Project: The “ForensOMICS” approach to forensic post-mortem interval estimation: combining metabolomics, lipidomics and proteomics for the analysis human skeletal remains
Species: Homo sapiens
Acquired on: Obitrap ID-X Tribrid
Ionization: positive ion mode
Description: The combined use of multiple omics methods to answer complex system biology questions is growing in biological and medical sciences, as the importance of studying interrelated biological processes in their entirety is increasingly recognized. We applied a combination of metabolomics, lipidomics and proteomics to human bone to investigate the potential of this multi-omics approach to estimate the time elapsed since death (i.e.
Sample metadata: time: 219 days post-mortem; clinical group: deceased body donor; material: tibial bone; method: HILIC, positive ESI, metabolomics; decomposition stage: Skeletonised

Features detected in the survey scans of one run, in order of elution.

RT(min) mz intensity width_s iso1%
4.21 217.097 9.3e4 5 -
4.21 201.123 7.4e4 5 -
4.21 665.795 7.3e4 6 -
4.21 139.047 5.4e4 5 -
4.21 622.394 5.2e4 31 -
4.21 144.138 4.7e4 7 -
4.21 161.070 4.7e4 5 -
4.21 580.929 4.5e4 16 -
4.21 453.343 4.1e4 8 -
4.21 148.087 3.7e4 11 -
4.22 141.102 6.6e4 10 -
4.23 181.133 4.2e4 7 -
4.24 130.122 6.4e4 5 -
4.24 158.128 4.8e4 5 -
4.24 126.077 4.5e4 5 -
4.25 196.069 1.2e5 8 -
4.25 175.086 1.1e5 9 -
4.25 107.060 5.6e4 8 -
4.26 180.149 3.7e4 6 -
4.27 199.144 6.4e4 6 -
4.27 166.097 6.4e4 14 -
4.28 152.081 7.4e4 6 -
4.28 665.795 5.1e4 6 -
4.29 167.117 2.3e5 5 -
4.29 232.144 5.9e4 5 -
4.29 124.075 4.9e4 15 -
4.29 191.117 4.1e4 6 -
4.30 114.102 2.0e5 5 -
4.30 139.086 1.3e5 6 -
4.30 244.128 4.3e4 6 -
4.30 392.316 4.2e4 6 -
4.30 266.110 4.2e4 5 -
4.31 126.102 2.5e5 5 -
4.31 164.093 7.4e4 6 -
4.31 261.130 4.4e4 13 -
4.31 172.108 3.9e4 5 -
4.32 209.139 5.3e4 6 -
4.32 190.097 5.0e4 5 -
4.32 222.112 4.6e4 7 -
4.34 816.638 1.7e5 125 -
4.34 684.560 1.3e5 8 -
4.34 165.102 8.9e4 9 -
4.34 468.389 8.0e4 6 -
4.34 651.788 5.2e4 8 -
4.34 848.513 5.0e4 14 -
4.34 866.598 4.4e4 5 -
4.34 393.209 3.9e4 14 -
4.34 617.460 3.9e4 11 -
4.34 744.452 3.7e4 19 -
4.35 115.086 2.5e5 6 -
4.35 904.691 2.5e5 81 -
4.35 860.664 2.2e5 88 -
4.35 240.170 1.6e5 5 -
4.35 992.743 1.6e5 87 -
4.35 879.610 1.6e5 5 -
4.35 533.339 1.4e5 11 -
4.35 128.107 1.2e5 5 -
4.35 197.092 1.2e5 6 -
4.35 136.075 1.0e5 5 -
4.35 638.971 9.3e4 19 -
4.35 594.945 9.2e4 3 -
4.35 841.522 8.7e4 5 85
4.35 656.529 8.4e4 8 -
4.35 556.440 8.2e4 4 -
4.35 272.171 6.2e4 5 -
4.35 598.418 5.7e4 2 -
4.35 422.384 5.6e4 4 -
4.35 888.110 5.4e4 26 -
4.35 644.457 5.3e4 5 -
4.35 252.074 5.0e4 4 -
4.35 864.533 4.5e4 4 -
4.35 198.123 4.5e4 4 -
4.35 259.176 4.1e4 5 -
4.35 862.671 4.1e4 5 -
4.35 597.512 4.1e4 11 -
4.35 543.339 4.0e4 8 -
4.35 425.311 4.0e4 18 -
4.35 798.499 3.9e4 9 -
4.35 600.467 3.9e4 42 -
4.36 683.498 4.2e4 12 -
4.37 160.086 1.2e5 5 -
4.37 757.034 5.2e4 74 -
4.37 138.102 4.3e4 13 -
4.37 519.376 4.3e4 8 -
4.38 153.102 8.1e4 14 -
4.38 479.643 4.4e4 10 -
4.39 118.122 2.1e5 6 -
4.39 252.108 8.7e4 5 -
4.40 173.460 1.7e5 6 -
4.40 459.085 1.3e5 4 -
4.40 209.128 1.1e5 9 -
4.40 196.144 7.1e4 7 -
4.40 132.101 7.1e4 5 -
4.40 525.042 7.0e4 8 -
4.40 115.075 6.7e4 5 -
4.40 371.192 6.1e4 7 -
4.40 760.461 5.7e4 22 -
4.40 640.402 5.7e4 5 -
4.40 237.134 5.4e4 4 -
4.40 523.046 5.2e4 2 -
4.40 762.532 4.9e4 4 59
4.40 284.206 4.9e4 15 -
4.40 859.101 4.7e4 4 -
4.40 401.763 4.7e4 9 -
4.40 641.776 4.6e4 12 -
4.40 156.113 4.2e4 7 -
4.41 199.107 4.0e4 6 -
4.43 238.043 2.7e5 5 -
4.43 418.058 2.7e5 5 -
4.43 222.084 2.4e5 6 -
4.43 240.041 1.2e5 6 -
4.43 237.035 1.1e5 6 -
4.43 267.004 8.8e4 5 -
4.43 192.159 8.0e4 6 -
4.43 524.707 7.9e4 14 -
4.43 183.076 7.2e4 8 -
4.43 484.017 6.7e4 5 -
4.43 221.016 5.4e4 4 -
4.43 564.070 5.1e4 12 -
4.43 269.002 5.0e4 3 -
4.43 208.108 4.2e4 5 -
4.44 139.042 1.0e5 5 -
4.44 482.020 1.0e5 6 -
4.44 469.025 6.5e4 4 -
4.44 239.033 5.1e4 5 -
4.44 155.081 4.1e4 4 -
4.45 420.056 1.6e5 5 21
4.45 185.128 9.2e4 10 -
4.45 464.633 3.8e4 18 -
4.46 126.066 1.2e5 5 -
4.46 128.081 8.9e4 5 -
4.46 140.081 7.7e4 5 -
4.46 200.102 6.0e4 6 -
4.46 666.467 4.5e4 18 -
4.46 640.737 4.4e4 10 -
4.46 569.068 4.2e4 7 -
4.46 236.128 4.0e4 13 -
4.46 144.138 3.9e4 8 -
4.47 191.081 6.7e4 5 -
4.48 538.010 1.7e5 6 -
4.48 489.815 5.1e4 6 -
4.48 192.076 4.8e4 6 -
4.48 445.789 4.8e4 24 -
4.48 906.697 4.2e4 31 -
4.48 225.134 3.9e4 9 -
4.48 241.154 3.7e4 5 -
4.49 145.076 1.4e5 6 -
4.51 293.121 8.5e4 8 -
4.51 182.128 7.0e4 7 -
4.51 566.426 4.3e4 8 -
4.52 134.071 9.5e4 6 -
4.52 271.139 4.5e4 8 -
4.53 146.092 2.8e5 5 -
4.53 174.148 9.0e4 6 -
4.53 121.076 7.8e4 7 -
4.53 208.133 4.5e4 8 -
4.54 302.195 1.4e5 5 -
4.54 256.184 8.0e4 5 -
4.54 205.097 8.0e4 6 -
4.54 340.161 7.0e4 5 -
4.54 254.113 7.0e4 7 -
4.55 203.138 1.3e5 6 -
4.55 181.144 9.8e4 5 -
4.55 179.103 7.2e4 6 -
4.55 167.081 5.6e4 10 -
4.55 582.370 5.4e4 56 -
4.55 117.048 5.3e4 4 -
4.55 519.376 4.6e4 10 -
4.55 627.100 4.1e4 24 -
4.55 110.060 4.0e4 6 -
4.56 173.463 1.7e5 3 -
4.56 219.112 1.2e5 6 -
4.57 269.128 8.0e4 6 -
4.57 114.102 5.6e4 6 -
4.57 249.123 5.0e4 6 -
4.57 297.086 4.2e4 4 -
4.57 187.144 4.1e4 7 -
4.57 608.097 3.8e4 14 -
4.57 859.102 3.7e4 6 -
4.57 214.118 3.7e4 6 -
4.61 118.122 1.7e5 5 -
4.61 144.113 9.2e4 5 -
4.62 225.123 4.1e4 7 -
4.65 145.133 5.9e4 5 -
4.65 229.154 5.2e4 6 -
4.67 119.060 1.3e5 7 -
4.67 210.123 6.2e4 6 -
4.67 181.097 5.8e4 9 -
4.67 138.091 5.1e4 7 -
4.67 223.144 4.9e4 10 -
4.67 228.134 3.7e4 5 -
4.68 127.097 2.8e5 5 -
4.68 165.102 1.5e5 14 -
4.68 284.160 4.4e4 7 -
4.68 207.112 4.3e4 28 -
4.68 365.143 4.2e4 7 -
4.68 181.058 4.0e4 4 -
4.70 238.079 4.0e4 4 -
4.71 141.102 1.3e5 8 -
4.71 180.101 4.6e4 7 -
4.72 355.161 1.2e5 6 -
4.72 151.086 5.7e4 7 -
4.72 377.143 4.9e4 6 -
4.72 343.161 4.3e4 6 -
4.72 598.418 4.1e4 12 -
4.72 887.607 3.9e4 27 -
4.72 640.737 3.8e4 5 -
4.72 534.720 3.7e4 7 -
4.73 125.071 1.1e5 6 -
4.73 325.233 4.6e4 11 -
4.73 194.067 3.8e4 5 -
4.74 180.113 4.2e4 16 -
4.75 183.076 3.7e4 4 -
4.76 173.128 1.2e5 8 -
4.76 293.121 1.1e5 6 -
4.76 170.092 1.0e5 7 -
4.77 155.117 7.3e4 7 -
4.77 287.232 4.4e4 5 -
4.77 270.144 4.2e4 8 -
4.77 909.621 4.0e4 6 -
4.79 136.061 2.5e5 2 -
4.79 254.113 9.3e4 7 -
4.79 492.244 7.0e4 6 -
4.79 173.463 6.9e4 6 -
4.79 130.097 4.2e4 5 -
4.80 240.170 1.0e5 6 -
4.80 841.522 9.7e4 5 -
4.80 611.721 5.8e4 8 -
4.80 946.151 5.2e4 6 -
4.80 142.097 5.2e4 5 -
4.80 225.134 5.0e4 12 -
4.80 190.143 4.9e4 6 -
4.80 950.723 4.3e4 24 -
4.82 128.081 3.0e5 2 -
4.82 152.070 4.0e4 10 -
4.83 580.930 4.5e4 14 -
4.83 789.611 4.4e4 18 -
4.84 173.460 1.0e5 3 -
4.84 393.210 5.6e4 4 -
4.84 885.548 3.9e4 18 -
4.84 627.434 3.7e4 11 -
4.85 166.072 2.3e5 5 -
4.85 329.181 2.2e5 6 15
4.85 607.093 2.1e5 3 -
4.85 160.086 1.7e5 6 -
4.85 508.993 9.9e4 5 -
4.85 351.163 9.2e4 5 -
4.85 185.128 9.1e4 11 -
4.85 578.746 8.2e4 7 -
4.85 666.130 7.2e4 10 -
4.85 121.039 6.5e4 5 -
4.85 206.138 6.2e4 3 -
4.85 150.066 5.9e4 5 -
4.85 651.788 4.4e4 13 -
4.85 312.155 4.3e4 9 -
4.85 744.451 4.1e4 8 -
4.85 468.244 4.0e4 3 -
4.85 710.493 3.9e4 12 -
4.85 186.221 3.9e4 6 -
4.87 311.170 4.5e4 8 -
4.89 153.102 1.8e5 8 -
4.89 540.445 8.2e4 11 -
4.89 155.129 8.1e4 6 -
4.89 169.097 8.0e4 4 -
4.89 282.228 5.9e4 4 -
4.89 640.738 5.9e4 8 -
4.89 627.100 5.5e4 3 -
4.89 489.815 5.0e4 8 -
4.89 264.068 4.9e4 6 -
4.89 924.640 4.9e4 12 -
4.89 583.743 4.6e4 24 -
4.89 492.376 4.3e4 29 -
4.90 245.185 5.3e4 11 -
4.90 328.266 4.7e4 52 -
4.90 425.310 4.4e4 28 -
4.90 130.163 4.0e4 6 -
4.91 863.534 4.7e4 13 -
4.91 798.499 4.0e4 24 -
4.93 267.106 7.8e4 5 -
4.93 212.102 5.3e4 8 -
4.93 188.102 4.9e4 6 -
4.93 910.123 3.7e4 9 -
4.94 139.086 2.7e5 6 -
4.94 287.163 2.1e5 4 -
4.94 173.463 1.9e5 5 -
4.94 141.102 1.4e5 12 -
4.94 252.095 6.9e4 6 -
4.94 241.154 6.2e4 4 -
4.94 228.097 5.9e4 6 -
4.94 666.467 5.5e4 16 -
4.94 174.123 5.1e4 5 -
4.94 936.565 5.1e4 15 -
4.94 134.071 4.8e4 13 -
4.94 155.117 4.8e4 9 -
4.94 392.373 4.4e4 5 -
4.94 171.123 4.4e4 4 -
4.94 185.062 4.3e4 4 -
4.94 380.337 3.9e4 85 -
4.94 342.212 3.7e4 5 -
4.95 572.157 2.0e5 4 -
4.95 222.019 9.6e4 8 -
4.95 190.049 4.3e4 8 -
4.96 242.116 1.8e5 5 -
4.96 104.107 1.3e5 5 -
4.96 157.097 5.4e4 11 -
4.97 154.122 1.2e5 6 -
4.97 569.067 5.9e4 26 -
4.97 154.133 5.6e4 13 -
4.97 344.145 5.2e4 5 -
4.97 509.459 4.3e4 8 -
4.97 221.128 4.2e4 7 -
4.97 229.121 4.2e4 3 -
4.97 270.144 4.0e4 16 -
4.99 156.113 5.1e4 11 -
5.01 163.086 8.6e4 7 -
5.01 169.133 7.1e4 6 -
5.01 665.795 6.3e4 11 -
5.01 280.096 4.3e4 21 -
5.02 249.123 1.5e5 6 -
5.02 129.102 1.4e5 13 -
5.02 195.112 9.9e4 17 -
5.02 144.113 5.6e4 5 -
5.02 181.097 5.4e4 14 -
5.02 543.338 4.8e4 20 -
5.02 642.110 4.3e4 4 -
5.02 931.632 3.8e4 5 -
5.03 651.454 6.6e4 5 -
5.03 143.117 6.1e4 8 -
5.03 241.165 4.8e4 5 -
5.03 261.130 4.1e4 37 -
5.04 110.071 2.4e5 6 -
5.04 567.694 8.1e4 7 -
5.04 136.086 6.2e4 5 -
5.04 125.082 6.1e4 5 -
5.04 597.045 5.6e4 19 -
5.04 464.633 5.6e4 14 -
5.04 627.434 5.0e4 9 -
5.04 483.407 4.9e4 11 -
5.04 194.089 4.8e4 5 -
5.04 564.070 4.7e4 20 -
5.04 274.273 4.5e4 26 -
5.04 240.151 4.1e4 5 -
5.04 194.128 4.0e4 33 -
5.05 127.086 1.0e5 8 -
5.05 172.107 1.0e5 5 -
5.05 193.096 8.5e4 8 -
5.05 328.266 4.4e4 8 -
5.05 217.071 3.9e4 5 -
5.05 611.721 3.9e4 12 -
5.08 126.066 5.1e4 7 -
5.11 472.243 3.9e4 7 -
5.11 375.347 3.8e4 53 -
5.11 425.310 3.8e4 16 -
5.12 637.113 6.8e4 25 -
5.12 600.381 4.7e4 9 -
5.13 159.027 1.4e5 5 -
5.13 514.226 7.0e4 6 -
5.13 150.077 6.5e4 8 -
5.13 297.241 4.3e4 13 -
5.17 701.492 3.1e5 6 37
5.17 340.259 1.6e5 7 34
5.17 724.568 1.2e5 7 -
5.17 180.101 1.1e5 8 -
5.17 311.149 9.4e4 8 -
5.17 244.155 9.0e4 6 -
5.17 148.086 7.4e4 5 -
5.17 237.123 7.1e4 6 -
5.17 892.539 6.3e4 5 -
5.17 737.563 6.1e4 8 -
5.17 837.088 6.0e4 11 -
5.17 716.435 5.5e4 7 -
5.17 479.643 5.1e4 3 -
5.17 144.113 5.0e4 6 -
5.17 627.434 4.8e4 8 -
5.17 600.467 4.4e4 6 -
5.17 170.128 4.3e4 5 -
5.17 186.148 4.3e4 10 -
5.17 626.396 4.1e4 9 -
5.17 543.840 3.9e4 5 -
5.17 886.049 3.7e4 13 -
5.17 946.652 3.7e4 3 -
5.19 226.154 6.5e4 6 -
5.22 173.461 2.8e5 5 -
5.22 554.058 1.6e5 4 -
5.22 150.066 8.8e4 8 -
5.22 293.121 7.9e4 5 -
5.22 267.112 6.1e4 8 -
5.22 641.775 6.1e4 3 -
5.22 166.133 5.1e4 8 -
5.22 484.379 5.1e4 5 -
5.22 519.041 4.3e4 9 99
5.22 172.152 3.9e4 8 -
5.22 164.093 3.8e4 5 -
5.22 112.050 4.4e4 5 -
5.23 271.139 4.6e4 5 -
5.24 235.201 1.2e5 8 -
5.26 437.235 3.7e4 13 -
5.27 188.118 1.5e5 7 -
5.27 149.082 4.3e4 8 -
5.28 151.086 1.2e5 6 -
